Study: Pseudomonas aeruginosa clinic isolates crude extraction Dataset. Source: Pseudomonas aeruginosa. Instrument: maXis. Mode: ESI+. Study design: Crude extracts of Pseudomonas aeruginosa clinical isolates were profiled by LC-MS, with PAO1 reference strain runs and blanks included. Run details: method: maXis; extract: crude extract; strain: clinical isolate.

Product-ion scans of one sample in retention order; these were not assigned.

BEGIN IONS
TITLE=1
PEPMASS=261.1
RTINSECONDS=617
51.0 13
68.6 14
71.8 12
99.3 12
100.9 15
101.0 12
130.1 11
147.1 11
158.3 13
162.1 11
164.9 17
165.8 14
167.0 17
175.1 100
176.1 32
189.1 13
215.2 10
233.1 12
246.1 17
260.9 16
261.1 11
261.2 30
END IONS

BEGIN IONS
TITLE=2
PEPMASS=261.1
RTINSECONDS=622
55.8 14
65.1 16
72.9 15
106.2 14
117.5 15
119.8 14
122.1 13
132.1 17
140.9 15
146.1 13
146.3 14
147.1 29
174.0 20
175.1 100
176.1 16
177.1 14
184.1 15
187.0 14
188.1 18
248.1 17
261.1 36
261.2 39
END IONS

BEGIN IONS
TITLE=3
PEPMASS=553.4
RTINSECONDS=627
263.2 7
264.2 4
312.2 3
313.2 100
314.2 25
315.2 5
553.4 16
END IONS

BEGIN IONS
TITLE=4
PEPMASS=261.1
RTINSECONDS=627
52.6 10
52.7 10
61.4 11
75.3 10
75.4 11
80.6 14
90.1 10
106.1 11
111.0 10
113.7 11
123.5 14
147.1 38
175.1 100
176.1 41
186.5 11
187.1 14
188.1 22
203.1 12
224.0 11
259.2 12
261.1 30
261.2 27
END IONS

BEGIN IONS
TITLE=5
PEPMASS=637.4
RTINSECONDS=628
159.0 10
226.9 36
227.9 4
569.4 100
570.4 42
571.4 17
END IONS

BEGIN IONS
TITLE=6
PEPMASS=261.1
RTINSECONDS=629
45.9 15
75.1 16
91.3 16
119.3 19
122.3 15
147.1 30
150.1 16
156.0 15
159.1 16
162.1 17
163.1 16
171.6 17
172.1 15
175.1 100
176.1 22
186.0 16
189.1 32
220.1 16
247.5 18
248.1 38
261.1 39
261.2 49
END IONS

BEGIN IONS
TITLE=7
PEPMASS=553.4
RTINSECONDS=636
76.3 4
89.4 4
91.2 4
126.1 4
131.2 4
154.1 4
159.0 6
163.1 4
169.3 4
201.2 4
226.9 5
263.2 8
264.1 3
271.6 5
278.1 4
292.5 4
313.2 100
314.2 23
315.2 11
392.9 4
551.3 8
553.4 24
END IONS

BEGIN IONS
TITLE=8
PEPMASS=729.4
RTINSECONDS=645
173.1 9
226.9 10
310.2 3
311.1 3
342.9 4
357.2 4
362.9 5
486.8 3
523.8 3
548.3 3
601.4 4
615.4 3
658.5 20
659.5 10
661.4 100
662.4 41
662.7 4
663.5 9
666.6 3
685.4 5
727.4 4
729.5 4
END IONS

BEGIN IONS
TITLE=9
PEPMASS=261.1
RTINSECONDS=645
69.9 15
70.8 14
116.0 12
129.3 17
146.1 15
157.0 14
161.0 13
164.1 18
175.0 15
175.1 100
176.0 13
176.1 32
188.1 22
189.1 20
201.0 16
202.1 13
206.1 15
237.0 17
240.0 17
247.1 13
261.1 42
261.2 23
END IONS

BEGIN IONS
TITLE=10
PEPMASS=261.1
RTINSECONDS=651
80.4 11
82.0 13
91.0 11
115.1 13
132.1 11
146.1 12
148.1 10
158.9 14
172.1 11
174.6 11
175.1 100
176.1 17
188.1 23
204.0 13
205.8 14
231.1 11
246.1 12
247.1 12
249.1 13
259.1 11
261.1 37
261.2 25
END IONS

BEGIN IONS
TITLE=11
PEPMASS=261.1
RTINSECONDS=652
56.6 10
113.4 11
119.0 10
123.2 10
127.3 9
130.1 9
147.1 16
156.1 11
163.4 13
175.1 100
176.1 17
177.1 10
188.0 12
188.1 10
201.0 10
222.8 11
228.1 11
230.0 10
244.1 10
247.1 9
261.1 37
261.2 14
END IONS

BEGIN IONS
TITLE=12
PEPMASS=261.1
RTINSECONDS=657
46.5 16
51.5 19
52.5 19
55.8 16
62.7 18
73.1 16
102.0 22
137.0 20
140.2 17
154.3 16
156.7 17
175.1 100
176.1 22
188.1 32
198.0 20
235.1 17
245.1 25
247.1 29
248.1 17
249.1 16
261.1 29
261.2 37
END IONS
